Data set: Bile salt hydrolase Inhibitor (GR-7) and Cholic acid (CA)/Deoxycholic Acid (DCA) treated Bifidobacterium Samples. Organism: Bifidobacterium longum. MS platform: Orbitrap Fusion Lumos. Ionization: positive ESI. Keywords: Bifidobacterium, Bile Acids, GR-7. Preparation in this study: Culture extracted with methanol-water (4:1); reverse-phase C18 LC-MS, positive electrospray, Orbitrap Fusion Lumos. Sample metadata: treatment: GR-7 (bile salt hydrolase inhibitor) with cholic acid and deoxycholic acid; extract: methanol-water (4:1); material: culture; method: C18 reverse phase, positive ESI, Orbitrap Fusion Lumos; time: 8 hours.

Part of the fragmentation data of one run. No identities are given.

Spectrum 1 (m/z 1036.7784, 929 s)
132.927, 0.020
238.913, 0.023
371.288, 0.026
423.671, 0.024
517.359, 0.024
534.525, 0.555
535.492, 0.021
535.528, 1.000
536.532, 0.774
553.537, 0.038
554.542, 0.042
705.819, 0.028
776.747, 0.033
777.751, 0.054
778.756, 0.331
787.707, 0.025

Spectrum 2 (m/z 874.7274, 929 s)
95.086, 0.026
266.285, 0.023
516.515, 0.042
534.525, 1.000
552.536, 0.371
574.491, 0.023
575.499, 0.072
576.507, 0.082
577.511, 0.094
600.508, 0.034
601.512, 0.059
602.525, 0.036
603.527, 0.043
614.493, 0.026
650.515, 0.032
689.644, 0.020
776.749, 0.134

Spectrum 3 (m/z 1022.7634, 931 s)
110.008, 0.021
113.870, 0.022
143.096, 0.027
225.258, 0.035
503.501, 0.062
520.509, 0.605
521.512, 1.000
522.515, 0.869
534.525, 0.060
535.527, 0.066
539.523, 0.062
763.743, 0.064
764.739, 0.284

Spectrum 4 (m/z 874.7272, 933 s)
266.284, 0.028
516.515, 0.034
534.525, 1.000
552.536, 0.290
574.492, 0.023
575.499, 0.063
576.509, 0.125
577.511, 0.128
600.508, 0.062
601.512, 0.054
602.523, 0.044
603.527, 0.055
614.495, 0.021
632.504, 0.056
650.512, 0.025
689.645, 0.037
776.751, 0.131
857.752, 0.025

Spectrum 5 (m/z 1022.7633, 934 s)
166.794, 0.032
205.143, 0.030
285.814, 0.034
383.197, 0.042
414.154, 0.033
434.390, 0.044
440.837, 0.038
496.751, 0.034
520.509, 0.580
521.512, 1.000
522.515, 0.909
535.527, 0.084
536.532, 0.044
539.519, 0.042
595.529, 0.040
664.282, 0.042
763.730, 0.054
764.740, 0.231

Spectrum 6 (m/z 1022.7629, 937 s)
502.498, 0.024
520.510, 1.000
534.525, 0.056
538.521, 0.042
762.734, 0.176

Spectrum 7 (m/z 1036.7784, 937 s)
238.298, 0.026
248.158, 0.026
265.830, 0.024
365.929, 0.025
450.733, 0.025
481.666, 0.032
517.514, 0.045
534.525, 0.609
535.529, 1.000
536.532, 0.809
553.538, 0.055
628.477, 0.028
633.027, 0.028
776.746, 0.036
777.754, 0.031
778.756, 0.138
889.896, 0.029
960.021, 0.029

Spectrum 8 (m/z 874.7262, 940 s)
95.085, 0.029
109.101, 0.022
516.514, 0.022
534.525, 1.000
548.538, 0.028
552.536, 0.300
574.491, 0.076
575.499, 0.122
576.507, 0.163
577.511, 0.165
600.508, 0.064
601.512, 0.112
602.523, 0.059
603.526, 0.071
650.509, 0.031
689.648, 0.045
776.750, 0.152
857.755, 0.030

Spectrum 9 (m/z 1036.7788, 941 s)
106.968, 0.025
107.075, 0.020
107.084, 0.026
108.073, 0.023
287.979, 0.034
293.933, 0.033
301.923, 0.034
399.709, 0.036
534.524, 0.501
535.528, 1.000
536.531, 0.918
741.170, 0.044
776.750, 0.042
778.755, 0.164
803.843, 0.041
884.693, 0.037

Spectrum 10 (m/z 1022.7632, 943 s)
107.898, 0.025
161.931, 0.034
204.154, 0.037
297.039, 0.032
431.258, 0.038
520.508, 0.525
521.512, 1.000
522.515, 0.786
535.527, 0.046
700.701, 0.041
764.737, 0.169
864.473, 0.047

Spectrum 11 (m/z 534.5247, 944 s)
151.028, 0.436
261.825, 0.375
263.884, 0.364
329.936, 0.378
517.518, 1.000

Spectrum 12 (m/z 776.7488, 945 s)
517.518, 0.035
534.525, 0.397
535.529, 1.000

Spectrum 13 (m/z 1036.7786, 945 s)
109.001, 0.020
189.009, 0.022
206.180, 0.027
209.142, 0.022
214.178, 0.023
244.898, 0.024
344.200, 0.023
534.525, 0.519
535.528, 1.000
536.532, 0.795
591.480, 0.031
683.839, 0.032
694.403, 0.032
777.753, 0.043
778.755, 0.188

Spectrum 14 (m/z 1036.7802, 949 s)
534.525, 0.496
535.529, 1.000
536.532, 0.834
553.539, 0.033
554.542, 0.031
719.167, 0.027
777.751, 0.056
778.756, 0.247

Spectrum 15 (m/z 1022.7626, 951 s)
167.024, 0.025
172.053, 0.024
282.085, 0.024
394.106, 0.025
411.318, 0.025
503.505, 0.045
504.506, 0.040
520.509, 0.560
521.513, 1.000
522.516, 0.808
536.534, 0.030
539.522, 0.032
540.529, 0.035
761.264, 0.027
763.738, 0.055
764.741, 0.155
820.941, 0.028
995.646, 0.026

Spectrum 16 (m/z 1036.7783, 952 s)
311.388, 0.022
382.092, 0.021
456.165, 0.024
483.191, 0.022
517.515, 0.039
534.525, 0.533
535.529, 1.000
536.532, 0.842
537.429, 0.022
553.541, 0.037
663.198, 0.023
740.744, 0.027
777.753, 0.052
778.756, 0.202
1032.912, 0.025

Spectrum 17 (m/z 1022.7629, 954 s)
232.871, 0.021
329.395, 0.024
503.501, 0.024
520.509, 0.578
521.513, 1.000
522.516, 0.895
539.524, 0.036
609.410, 0.023
763.738, 0.041
764.741, 0.158

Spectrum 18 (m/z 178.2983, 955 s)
121.089, 0.119
134.096, 1.000
135.104, 0.099
149.120, 0.472
163.136, 0.151

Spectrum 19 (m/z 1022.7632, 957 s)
104.072, 0.027
132.853, 0.028
133.127, 0.030
191.176, 0.031
214.207, 0.037
333.992, 0.037
425.848, 0.042
441.335, 0.048
520.509, 0.624
521.512, 1.000
522.515, 0.874
535.529, 0.039
539.522, 0.043
623.961, 0.036
714.530, 0.044
763.735, 0.057
764.739, 0.323
1007.988, 0.037

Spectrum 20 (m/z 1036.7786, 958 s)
145.139, 0.022
172.939, 0.023
206.758, 0.024
216.127, 0.028
352.878, 0.026
354.940, 0.028
442.508, 0.033
465.272, 0.031
518.528, 0.032
534.525, 0.436
535.529, 1.000
536.532, 0.822
553.541, 0.037
777.752, 0.037
778.756, 0.190
962.860, 0.035

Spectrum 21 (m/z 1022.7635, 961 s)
133.921, 0.020
253.982, 0.029
272.296, 0.030
315.109, 0.028
322.085, 0.028
520.510, 0.559
521.513, 1.000
522.471, 0.033
522.516, 0.755
539.524, 0.065
586.026, 0.029
762.732, 0.035
763.738, 0.070
764.741, 0.291
773.645, 0.033

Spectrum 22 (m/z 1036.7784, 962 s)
102.001, 0.022
109.935, 0.022
438.146, 0.038
516.911, 0.036
522.945, 0.042
534.524, 0.535
535.528, 1.000
536.531, 0.848
553.539, 0.062
554.541, 0.053
627.232, 0.045
777.749, 0.056
778.755, 0.205
801.081, 0.045

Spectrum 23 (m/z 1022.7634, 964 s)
296.077, 0.021
316.727, 0.022
503.500, 0.026
520.510, 0.577
521.513, 1.000
522.516, 0.755
534.523, 0.025
539.525, 0.032
540.527, 0.026
640.954, 0.021
701.615, 0.022
763.739, 0.073
764.741, 0.176
824.697, 0.027

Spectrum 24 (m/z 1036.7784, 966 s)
118.880, 0.031
121.160, 0.024
125.064, 0.028
353.817, 0.039
361.905, 0.039
534.524, 0.572
535.528, 1.000
536.531, 0.917
536.578, 0.049
572.178, 0.047
644.447, 0.044
778.755, 0.223
854.405, 0.041
928.065, 0.049

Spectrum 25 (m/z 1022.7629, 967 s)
313.152, 0.024
366.975, 0.027
502.501, 0.030
520.510, 0.546
521.513, 1.000
521.558, 0.042
522.470, 0.030
522.516, 0.821
535.530, 0.033
539.524, 0.049
717.649, 0.025
728.574, 0.023
762.732, 0.062
763.737, 0.076
764.741, 0.298

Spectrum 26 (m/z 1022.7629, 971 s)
109.101, 0.033
152.161, 0.027
278.251, 0.029
317.048, 0.032
326.309, 0.031
379.245, 0.035
520.510, 0.506
521.513, 1.000
522.517, 0.874
538.522, 0.049
539.526, 0.055
571.023, 0.037
763.735, 0.066
764.741, 0.175
893.397, 0.037
952.449, 0.042

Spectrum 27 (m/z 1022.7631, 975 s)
242.021, 0.020
242.987, 0.022
335.400, 0.026
503.503, 0.038
504.507, 0.039
520.509, 0.568
521.513, 1.000
522.516, 0.808
534.528, 0.033
539.523, 0.044
657.634, 0.024
665.885, 0.023
737.095, 0.025
763.736, 0.034
764.741, 0.148
953.681, 0.027

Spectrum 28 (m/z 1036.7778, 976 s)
133.046, 0.022
146.157, 0.024
186.051, 0.025
396.160, 0.036
522.064, 0.031
534.525, 0.500
535.529, 1.000
536.532, 0.719
778.756, 0.201

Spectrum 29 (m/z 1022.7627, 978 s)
305.371, 0.022
335.029, 0.025
449.863, 0.025
488.079, 0.024
492.137, 0.025
503.502, 0.044
504.504, 0.043
520.510, 0.564
521.513, 1.000
521.558, 0.043
522.516, 0.848
536.534, 0.022
539.521, 0.037
540.524, 0.044
763.740, 0.042
764.741, 0.193
901.185, 0.030
934.648, 0.027

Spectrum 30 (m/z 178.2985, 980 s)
55.911, 0.041
121.089, 0.098
134.096, 1.000
135.104, 0.082
148.112, 0.047
149.120, 0.411
163.136, 0.166

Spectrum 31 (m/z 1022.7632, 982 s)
181.991, 0.027
199.128, 0.027
207.906, 0.021
208.998, 0.024
211.079, 0.025
230.854, 0.036
258.997, 0.027
358.054, 0.030
520.510, 0.595
520.550, 0.050
521.513, 1.000
522.516, 0.881
539.523, 0.061
610.760, 0.031
762.740, 0.031
763.734, 0.054
764.741, 0.183
922.294, 0.031

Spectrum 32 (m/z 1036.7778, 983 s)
110.995, 0.021
137.918, 0.024
160.929, 0.031
510.389, 0.035
517.520, 0.051
532.745, 0.041
534.525, 0.522
535.528, 1.000
536.532, 0.802
554.544, 0.041
562.744, 0.046
570.832, 0.036
628.571, 0.035
712.528, 0.033
777.758, 0.047
778.757, 0.168
796.492, 0.038
954.614, 0.037

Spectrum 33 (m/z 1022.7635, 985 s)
359.230, 0.024
503.501, 0.035
504.505, 0.026
520.509, 0.611
521.513, 1.000
522.470, 0.026
522.516, 0.938
539.524, 0.026
540.525, 0.039
661.331, 0.024
763.740, 0.031
764.742, 0.187
907.526, 0.023

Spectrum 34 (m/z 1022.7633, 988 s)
176.055, 0.029
184.021, 0.025
186.103, 0.025
246.806, 0.030
267.218, 0.032
275.887, 0.026
290.073, 0.027
502.501, 0.031
520.509, 0.636
521.477, 0.029
521.513, 1.000
522.516, 0.855
535.526, 0.042
540.526, 0.037
763.731, 0.035
764.740, 0.113

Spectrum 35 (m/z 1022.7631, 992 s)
208.067, 0.024
287.318, 0.026
306.963, 0.027
312.042, 0.027
313.243, 0.024
326.778, 0.023
352.111, 0.023
503.505, 0.040
520.510, 0.553
521.513, 1.000
522.516, 0.800
762.733, 0.027
763.737, 0.049
764.740, 0.198
926.758, 0.027

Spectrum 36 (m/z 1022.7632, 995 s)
151.188, 0.021
163.144, 0.025
255.251, 0.031
504.505, 0.032
520.509, 0.543
521.513, 1.000
522.471, 0.037
522.516, 0.797
540.525, 0.032
571.571, 0.026
763.738, 0.057
764.741, 0.125

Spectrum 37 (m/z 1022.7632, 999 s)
129.118, 0.022
132.831, 0.037
153.935, 0.023
324.332, 0.030
346.172, 0.029
413.706, 0.030
419.855, 0.035
520.510, 0.561
521.513, 1.000
522.516, 0.835
763.741, 0.062
764.741, 0.211

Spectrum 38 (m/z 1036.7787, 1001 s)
141.857, 0.061
234.848, 0.063
273.779, 0.066
352.306, 0.066
389.708, 0.074
420.039, 0.064
534.524, 0.595
535.528, 1.000
536.530, 0.964
537.063, 0.080
778.755, 0.287

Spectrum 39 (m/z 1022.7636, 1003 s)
107.869, 0.020
108.078, 0.023
120.054, 0.026
124.025, 0.026
213.786, 0.040
279.837, 0.042
303.059, 0.038
402.930, 0.045
520.509, 0.626
521.512, 1.000
522.471, 0.042
522.515, 0.843
540.525, 0.039
764.738, 0.229
820.867, 0.045
919.249, 0.039

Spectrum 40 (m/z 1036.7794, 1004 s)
516.515, 0.024
534.525, 1.000
552.536, 0.036
776.750, 0.133

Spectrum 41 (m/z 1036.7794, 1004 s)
130.982, 0.040
137.848, 0.041
164.987, 0.045
171.892, 0.042
223.153, 0.051
230.006, 0.049
316.835, 0.054
413.754, 0.071
453.794, 0.047
534.524, 0.544
535.527, 1.000
536.531, 0.870
566.586, 0.055
583.535, 0.053
702.995, 0.055
737.735, 0.066
777.755, 0.069
778.752, 0.258

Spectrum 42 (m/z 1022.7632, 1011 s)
106.991, 0.027
184.002, 0.043
451.502, 0.053
520.509, 0.525
521.512, 1.000
522.515, 0.963
539.521, 0.051
540.526, 0.057
552.122, 0.055
763.740, 0.058
764.739, 0.273

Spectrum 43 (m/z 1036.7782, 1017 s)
534.525, 1.000
552.536, 0.039
776.750, 0.159

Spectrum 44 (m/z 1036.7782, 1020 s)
193.796, 0.077
417.939, 0.097
460.319, 0.078
468.097, 0.074
516.187, 0.072
534.524, 0.616
535.528, 1.000
536.531, 0.884
538.160, 0.075
777.749, 0.089
778.754, 0.212
930.957, 0.096

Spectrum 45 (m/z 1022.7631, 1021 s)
502.498, 0.027
520.510, 1.000
534.525, 0.035
538.520, 0.032
762.734, 0.167

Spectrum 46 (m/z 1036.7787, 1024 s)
100.115, 0.032
112.839, 0.035
120.002, 0.038
123.841, 0.044
132.950, 0.042
143.905, 0.048
161.812, 0.047
227.810, 0.051
243.873, 0.055
303.147, 0.063
417.696, 0.058
534.524, 0.645
535.527, 1.000
536.530, 0.889
778.752, 0.248

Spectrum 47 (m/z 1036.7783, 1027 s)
516.515, 0.025
534.525, 1.000
552.535, 0.041
776.750, 0.172

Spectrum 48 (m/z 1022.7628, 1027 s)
520.464, 0.024
520.510, 1.000
534.524, 0.033
538.520, 0.054
762.734, 0.154

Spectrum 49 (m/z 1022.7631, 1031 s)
140.927, 0.021
267.066, 0.025
343.215, 0.023
409.747, 0.022
520.510, 0.667
520.555, 0.028
521.513, 1.000
535.530, 0.038
538.523, 0.033
559.408, 0.022
762.735, 0.035
763.737, 0.200

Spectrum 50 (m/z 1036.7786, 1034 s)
516.514, 0.023
534.525, 1.000
552.536, 0.031
776.751, 0.116

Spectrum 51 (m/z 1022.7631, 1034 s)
118.051, 0.024
119.851, 0.029
122.053, 0.024
122.114, 0.025
124.043, 0.028
160.132, 0.031
202.995, 0.033
421.995, 0.038
423.450, 0.039
516.923, 0.043
520.509, 0.510
521.512, 1.000
763.736, 0.173
828.982, 0.044
950.713, 0.045

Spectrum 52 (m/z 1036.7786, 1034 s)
152.824, 0.035
154.926, 0.040
191.091, 0.043
199.812, 0.051
234.063, 0.046
288.290, 0.047
372.108, 0.048
428.083, 0.050
488.537, 0.046
492.378, 0.048
500.663, 0.044
505.317, 0.045
518.525, 0.052
534.524, 0.536
535.527, 1.000
536.531, 0.871
618.003, 0.058
778.754, 0.076

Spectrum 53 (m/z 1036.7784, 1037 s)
534.525, 1.000
552.535, 0.032
776.750, 0.190

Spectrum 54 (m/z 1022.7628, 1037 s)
339.834, 0.024
446.235, 0.023
520.510, 0.600
520.554, 0.026
521.513, 1.000
539.522, 0.041
550.116, 0.025
589.182, 0.023
688.232, 0.026
762.733, 0.047
763.737, 0.243

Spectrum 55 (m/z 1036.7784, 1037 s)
115.986, 0.042
118.140, 0.044
159.081, 0.046
212.984, 0.065
254.204, 0.065
309.991, 0.059
331.062, 0.060
396.414, 0.062
509.065, 0.066
534.525, 0.647
535.528, 1.000
536.531, 0.928
767.186, 0.068
777.749, 0.084
778.754, 0.230
781.385, 0.064
828.222, 0.073
846.304, 0.079

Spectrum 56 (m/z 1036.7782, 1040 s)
516.514, 0.023
534.525, 1.000
552.537, 0.027
776.749, 0.102

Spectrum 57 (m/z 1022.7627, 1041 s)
520.510, 1.000
534.523, 0.025
538.522, 0.035
762.734, 0.101

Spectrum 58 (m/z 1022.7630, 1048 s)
502.498, 0.027
520.510, 1.000
534.525, 0.029
538.520, 0.036
762.734, 0.124

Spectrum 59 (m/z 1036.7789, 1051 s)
517.518, 0.022
518.521, 0.022
534.525, 0.521
535.529, 1.000
536.532, 0.850
553.541, 0.031
554.540, 0.030
776.750, 0.031
777.753, 0.061
778.756, 0.207

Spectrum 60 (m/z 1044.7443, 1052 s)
116.081, 0.026
245.113, 0.016
283.019, 0.044
361.294, 0.017
391.165, 0.015
520.510, 0.053
542.491, 0.022
560.502, 0.018
583.324, 0.015
622.457, 0.050
742.680, 0.015
784.716, 0.667
802.728, 0.144
1044.747, 1.000
